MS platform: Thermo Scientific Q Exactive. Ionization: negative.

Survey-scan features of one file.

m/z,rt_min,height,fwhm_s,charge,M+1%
213.186,2.53,1.4e5,7,-,-
431.139,2.53,1.3e5,7,1,20
501.431,2.53,7.8e4,8,1,41
681.296,2.53,5.0e4,7,-,-
746.167,2.53,4.7e4,8,1,60
473.399,2.55,4.0e5,7,1,31
297.243,2.55,3.7e5,6,1,17
698.286,2.55,1.0e5,6,1,48
711.289,2.55,9.4e4,7,1,39
253.123,2.55,8.4e4,5,-,-
305.024,2.55,7.7e4,8,-,-
533.420,2.55,5.3e4,7,-,-
605.478,2.55,4.3e4,7,-,-
697.291,2.56,2.9e5,7,1,19
459.326,2.56,2.4e5,6,1,35
135.045,2.56,1.8e5,102,-,-
221.082,2.56,1.7e5,5,-,-
655.551,2.56,1.1e5,7,1,43
585.328,2.56,1.0e5,7,1,48
701.557,2.56,8.9e4,7,1,42
519.347,2.56,7.9e4,6,1,35
190.948,2.56,5.6e4,5,-,-
571.457,2.56,5.5e4,7,1,41
672.149,2.56,5.2e4,6,-,-
163.061,2.56,4.4e4,7,-,-
671.546,2.56,4.2e4,6,-,-
445.084,2.57,2.0e5,10,-,-
188.951,2.57,9.1e4,5,-,-
244.137,2.57,5.6e4,5,-,-
157.024,2.57,4.7e4,33,-,-
403.264,2.57,4.6e4,5,-,-
191.107,2.58,7.4e4,19,-,-
432.085,2.58,7.2e4,7,-,-
120.045,2.58,5.4e4,6,-,-
207.164,2.58,4.6e4,6,-,-
295.228,2.58,4.1e4,9,-,-
269.212,2.59,3.3e5,5,1,17
132.045,2.59,1.5e5,66,-,-
655.421,2.59,8.1e4,6,1,42
595.541,2.59,7.5e4,5,1,37
391.288,2.59,4.6e4,22,-,-
443.247,2.60,3.9e5,6,1,19
205.253,2.60,1.4e5,2,-,-
537.147,2.60,1.2e5,6,1,22
234.158,2.60,6.6e4,7,-,-
390.240,2.60,5.8e4,6,-,-
674.128,2.60,4.7e4,7,-,-
250.145,2.61,4.5e5,7,1,11
431.087,2.61,3.3e5,6,-,-
291.196,2.61,2.7e5,6,1,20
225.062,2.61,2.5e5,10,-,-
449.060,2.61,2.1e5,9,-,-
185.154,2.61,2.0e5,7,1,12
165.108,2.61,8.0e4,8,-,-
164.972,2.61,7.8e4,7,-,-
168.030,2.61,6.2e4,7,-,-
433.083,2.61,5.7e4,5,-,-
301.119,2.61,4.6e4,4,-,-
448.063,2.62,2.8e5,11,-,-
283.080,2.62,2.6e5,8,1,18
188.035,2.62,2.1e5,9,1,13
505.176,2.62,1.1e5,7,-,-
299.259,2.62,8.4e4,7,-,-
357.068,2.63,1.7e5,6,-,-
537.201,2.63,1.6e5,9,1,31
219.175,2.63,1.5e5,8,-,-
247.170,2.63,1.1e5,6,-,-
99.009,2.63,6.9e4,6,-,-
312.901,2.63,6.1e4,2,-,-
147.012,2.63,6.0e4,8,-,-
600.109,2.63,5.9e4,5,1,45
424.379,2.63,5.4e4,4,-,-
343.170,2.63,4.1e4,5,-,-
510.059,2.64,4.7e4,7,-,-
296.617,2.64,4.1e4,5,-,-
242.176,2.65,3.2e5,5,1,18
365.117,2.65,7.9e4,5,-,-
142.051,2.65,4.8e4,7,-,-
526.090,2.65,4.1e4,4,-,-
127.026,2.65,4.1e4,5,-,-
473.384,2.66,2.4e5,5,1,26
142.917,2.66,2.3e5,5,-,-
140.919,2.66,2.0e5,5,-,-
254.882,2.66,2.0e5,5,-,-
252.884,2.66,1.8e5,5,-,-
205.066,2.66,1.7e5,6,-,-
150.009,2.66,1.4e5,8,-,-
336.327,2.66,1.2e5,4,-,-
376.074,2.66,6.9e4,4,-,-
163.896,2.66,6.6e4,9,-,-
235.181,2.66,6.0e4,19,-,-
436.040,2.66,5.8e4,3,-,-
294.931,2.66,5.5e4,3,-,-
349.055,2.66,5.3e4,4,-,-
388.096,2.66,5.3e4,8,-,-
226.007,2.66,4.6e4,5,-,-
143.912,2.66,4.4e4,3,-,-
239.165,2.66,4.3e4,5,-,-
141.914,2.66,4.2e4,6,-,-
225.007,2.67,2.4e5,15,-,-
146.024,2.67,1.4e5,15,-,-
85.029,2.67,1.4e5,52,-,-
463.095,2.67,7.0e4,5,-,-
450.059,2.67,5.2e4,7,-,-
227.004,2.67,4.9e4,10,-,-
196.025,2.67,4.7e4,11,-,-
75.962,2.67,4.4e4,5,-,-
145.040,2.67,4.3e4,86,-,-
155.082,2.67,4.2e4,36,-,-
179.035,2.68,3.6e5,5,-,-
74.990,2.68,2.8e5,3,-,-
281.106,2.68,2.3e5,5,-,-
93.001,2.68,1.8e5,5,-,-
253.144,2.68,1.5e5,5,-,-
167.020,2.68,1.0e5,7,-,-
151.006,2.68,1.0e5,8,-,-
507.084,2.68,9.2e4,6,-,-
91.957,2.68,9.2e4,5,-,-
449.043,2.68,8.5e4,4,-,-
267.054,2.68,8.4e4,9,-,-
200.093,2.68,7.9e4,8,-,-
237.044,2.68,6.4e4,3,-,-
369.051,2.68,6.2e4,5,-,-
517.201,2.68,5.7e4,2,-,-
303.163,2.68,5.6e4,3,-,-
339.326,2.68,5.1e4,7,-,-
218.896,2.68,4.8e4,4,-,-
211.134,2.69,3.3e5,7,1,16
387.097,2.69,2.3e5,10,-,-
241.039,2.69,2.0e5,6,-,-
253.075,2.69,2.0e5,3,-,-
92.021,2.69,1.8e5,3,-,-
317.072,2.69,1.4e5,5,-,-
416.022,2.69,1.4e5,3,-,-
521.082,2.69,1.4e5,10,-,-
357.014,2.69,1.0e5,4,-,-
93.019,2.69,9.4e4,4,-,-
224.165,2.69,9.2e4,3,-,-
471.254,2.69,8.2e4,4,-,-
136.991,2.69,7.2e4,27,-,-
93.009,2.69,5.8e4,37,-,-
209.154,2.69,5.8e4,3,-,-
156.103,2.69,5.7e4,6,-,-
136.999,2.69,5.3e4,3,-,-
110.975,2.70,3.9e5,8,-,-
267.090,2.70,2.9e5,13,-,-
431.337,2.70,2.0e5,6,-,-
539.251,2.70,1.7e5,5,-,-
498.274,2.70,1.5e5,4,-,-
435.062,2.70,1.3e5,4,-,-
78.896,2.70,1.1e5,11,-,-
613.541,2.70,9.4e4,4,-,-
96.960,2.70,9.3e4,6,-,-
448.328,2.70,9.0e4,4,-,-
302.165,2.70,8.5e4,6,-,-
119.976,2.70,8.2e4,2,-,-
99.926,2.70,7.8e4,12,-,-
110.958,2.71,4.5e5,26,-,-
715.609,2.71,4.5e5,6,1,48
283.111,2.71,3.9e5,5,-,-
265.075,2.71,3.3e5,37,-,-
454.170,2.71,3.1e5,6,1,33
208.934,2.71,3.0e5,17,-,-
389.076,2.71,2.8e5,6,1,33
404.301,2.71,2.5e5,6,-,-
91.020,2.71,1.9e5,2,-,-
467.243,2.71,1.5e5,4,-,-
501.416,2.71,1.5e5,9,-,-
362.187,2.71,1.4e5,5,-,-
389.094,2.71,1.2e5,7,-,-
434.065,2.71,1.2e5,6,-,-
135.012,2.71,1.2e5,2,-,-
436.245,2.71,1.1e5,5,-,-
523.149,2.71,1.1e5,4,-,-
431.032,2.71,1.0e5,6,-,-
352.213,2.71,9.6e4,10,-,-
136.026,2.71,9.1e4,2,-,-
156.005,2.71,5.8e4,15,-,-
77.453,2.71,4.4e4,4,-,-
421.308,2.72,2.9e5,6,1,18
300.026,2.72,2.8e5,8,-,-
271.228,2.72,1.9e5,3,-,-
400.306,2.72,1.8e5,8,-,-
524.144,2.72,1.5e5,4,-,-
401.291,2.73,3.7e5,8,1,24
243.053,2.73,3.5e5,7,-,-
722.598,2.73,1.6e5,3,-,-
137.986,2.73,1.5e5,6,-,-
92.050,2.73,1.4e5,3,-,-
393.526,2.73,1.2e5,5,-,-
524.269,2.73,1.0e5,7,-,-
74.989,2.73,5.9e4,4,-,-
694.567,2.74,4.0e5,5,-,-
515.431,2.74,2.9e5,4,-,-
164.035,2.74,2.8e5,5,-,-
269.248,2.74,2.5e5,8,-,-
227.022,2.74,1.7e5,3,-,-
192.049,2.74,1.5e5,2,-,-
447.359,2.74,1.3e5,6,-,-
457.225,2.74,1.2e5,8,-,-
